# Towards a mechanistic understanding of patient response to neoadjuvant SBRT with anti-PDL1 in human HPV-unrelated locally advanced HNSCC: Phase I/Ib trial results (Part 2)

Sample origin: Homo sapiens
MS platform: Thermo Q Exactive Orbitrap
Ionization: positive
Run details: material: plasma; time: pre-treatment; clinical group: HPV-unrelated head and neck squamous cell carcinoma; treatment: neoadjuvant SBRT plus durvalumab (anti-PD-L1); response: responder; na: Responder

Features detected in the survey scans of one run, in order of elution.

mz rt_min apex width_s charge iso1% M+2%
118.122 3.74 1.7e4 4 - - -
140.904 3.74 1.6e4 6 - - -
194.118 3.74 1.6e4 3 - - -
838.509 3.74 1.5e4 6 - - -
130.159 3.74 1.5e4 3 - - -
208.891 3.74 1.5e4 4 - - -
190.902 3.74 1.4e4 4 - - -
232.896 3.74 1.4e4 2 - - -
165.925 3.74 1.4e4 4 - - -
165.113 3.74 1.4e4 3 - - -
262.180 3.74 1.3e4 2 - - -
316.848 3.74 1.3e4 2 - - -
243.941 3.74 1.3e4 3 - - -
123.964 3.74 1.3e4 3 - - -
150.932 3.74 1.3e4 2 - - -
116.143 3.74 1.2e4 2 - - -
160.996 3.74 1.1e4 3 - - -
199.990 3.74 1.1e4 4 - - -
111.092 3.74 1.0e4 3 - - -
220.865 3.74 1.0e4 3 - - -
362.926 3.74 9.9e3 2 - - -
306.819 3.74 9.8e3 4 - - -
258.980 3.74 9.2e3 6 - - -
116.107 3.74 7.8e3 4 - - -
248.056 3.74 7.7e3 2 - - -
171.943 3.74 7.7e3 3 - - -
123.941 3.74 7.6e3 3 - - -
274.881 3.74 7.6e3 3 - - -
352.897 3.74 7.5e3 3 - - -
242.847 3.74 7.5e3 3 - - -
354.285 3.74 7.5e3 6 - - -
181.930 3.74 7.4e3 6 - - -
840.511 3.74 7.2e3 6 - - -
252.876 3.74 7.1e3 2 - - -
116.082 3.74 7.0e3 3 - - -
135.003 3.74 6.8e3 4 - - -
258.889 3.74 6.7e3 2 - - -
308.816 3.74 6.7e3 3 - - -
636.758 3.74 6.6e3 14 - - -
276.878 3.74 6.6e3 2 - - -
141.102 3.74 6.4e3 4 - - -
250.177 3.74 6.3e3 6 - - -
164.143 3.74 6.2e3 1 - - -
684.202 3.74 6.2e3 3 1 54 -
789.559 3.74 6.0e3 2 - - -
79.990 3.74 5.9e3 5 - - -
137.096 3.74 5.4e3 1 - - -
123.092 3.74 5.1e3 6 - - -
342.869 3.74 5.1e3 1 - - -
278.824 3.74 5.0e3 4 - - -
210.978 3.74 4.8e3 2 - - -
818.566 3.74 4.7e3 5 - - -
248.860 3.74 4.7e3 4 - - -
876.567 3.74 4.7e3 3 - - -
90.091 3.74 4.5e3 5 - - -
137.948 3.74 4.1e3 3 - - -
781.052 3.74 4.1e3 11 - - -
167.923 3.74 4.1e3 4 - - -
129.102 3.74 4.1e3 1 - - -
120.102 3.74 3.9e3 1 - - -
87.092 3.74 3.9e3 4 - - -
550.628 3.74 3.8e3 4 - - -
225.915 3.74 3.7e3 3 - - -
790.535 3.74 3.6e3 4 - - -
247.884 3.74 3.3e3 2 - - -
222.868 3.74 3.2e3 4 - - -
266.849 3.74 3.0e3 3 - - -
261.892 3.74 2.9e3 4 - - -
780.551 3.75 2.3e5 3 1 43 -
89.068 3.75 1.6e5 7 1 4 -
132.003 3.75 9.8e4 4 - - -
304.299 3.75 9.0e4 2 - - -
121.974 3.75 7.6e4 6 - - -
804.551 3.75 4.6e4 3 1 49 -
203.933 3.75 4.3e4 4 - - -
96.922 3.75 3.6e4 3 - - -
807.571 3.75 3.6e4 3 - - -
258.279 3.75 3.1e4 2 - - -
173.201 3.75 3.1e4 2 - - -
148.993 3.75 3.0e4 3 - - -
88.076 3.75 2.6e4 5 - - -
194.154 3.75 2.3e4 2 - - -
830.566 3.75 1.9e4 3 - - -
184.170 3.75 1.7e4 2 - - -
231.928 3.75 1.6e4 5 - - -
94.065 3.75 1.6e4 2 - - -
848.538 3.75 1.4e4 3 1 75 24
128.143 3.75 1.3e4 2 - - -
226.216 3.75 1.2e4 2 - - -
214.253 3.75 1.2e4 3 - - -
98.919 3.75 1.2e4 2 - - -
231.251 3.75 1.1e4 2 - - -
174.938 3.75 1.1e4 2 - - -
108.081 3.75 9.3e3 2 - - -
856.581 3.75 9.0e3 3 - - -
708.263 3.75 8.7e3 3 - - -
240.232 3.75 8.4e3 2 - - -
230.894 3.75 7.8e3 2 - - -
178.881 3.75 7.3e3 2 - - -
233.913 3.75 6.7e3 3 - - -
